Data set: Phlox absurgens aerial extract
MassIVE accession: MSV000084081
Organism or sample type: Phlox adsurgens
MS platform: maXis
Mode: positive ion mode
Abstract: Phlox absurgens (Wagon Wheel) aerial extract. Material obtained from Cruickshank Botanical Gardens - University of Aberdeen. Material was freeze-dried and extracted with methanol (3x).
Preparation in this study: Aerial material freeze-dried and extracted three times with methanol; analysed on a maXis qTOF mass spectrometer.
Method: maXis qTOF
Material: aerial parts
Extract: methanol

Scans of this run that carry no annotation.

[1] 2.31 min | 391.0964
strong (>30%): 391.100 149.023
medium (5-30%): 167.034
weak (<5%): 227.016 163.038 150.026 169.121 209.005 209.153 121.027

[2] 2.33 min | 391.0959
strong (>30%): 149.023 391.100
medium (5-30%): 209.006 167.035 150.025
weak (<5%): 122.082 389.178 121.028 167.070 203.034

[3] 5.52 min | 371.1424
strong (>30%): 371.147
medium (5-30%): 185.058 283.095 145.065
weak (<5%): 273.111 139.037 284.098 141.016 186.061 121.025

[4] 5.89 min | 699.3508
strong (>30%): 699.356
medium (5-30%): 537.304 538.306
weak (<5%): 387.178 337.105 347.095 145.064 354.272 353.268 539.309

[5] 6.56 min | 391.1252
strong (>30%): 391.129 355.152 145.065
medium (5-30%): 356.156 149.023 267.100
weak (<5%): 146.068 389.193 273.112 357.158

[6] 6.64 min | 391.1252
strong (>30%): 391.128 355.153 145.065
medium (5-30%): 149.023 356.155 146.068 273.110 389.253 267.100
weak (<5%): 185.055

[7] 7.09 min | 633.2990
strong (>30%): 355.152
medium (5-30%): 356.155 357.167
weak (<5%): 358.171 226.953 301.141 267.098 158.964

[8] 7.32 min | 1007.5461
strong (>30%): 1007.553
medium (5-30%): 697.339 961.510 881.449 882.453 698.342 962.514 921.479 879.470 769.359

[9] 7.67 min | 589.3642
strong (>30%): 317.170
medium (5-30%): 318.172 245.149 453.143
weak (<5%): 385.157 246.150 184.889 319.176

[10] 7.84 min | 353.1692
strong (>30%): 353.172
weak (<5%): 267.099 351.156 350.266 304.261 158.963 351.270 305.265 185.058 268.102

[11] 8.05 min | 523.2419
strong (>30%): 523.246
medium (5-30%): 184.889 331.187 320.864 128.952
weak (<5%): 132.988 385.155 483.344 184.073 355.154

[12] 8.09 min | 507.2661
strong (>30%): 507.272
medium (5-30%): 226.951 184.889 216.922 331.185 505.335 135.002 355.153
weak (<5%): 385.155 242.924
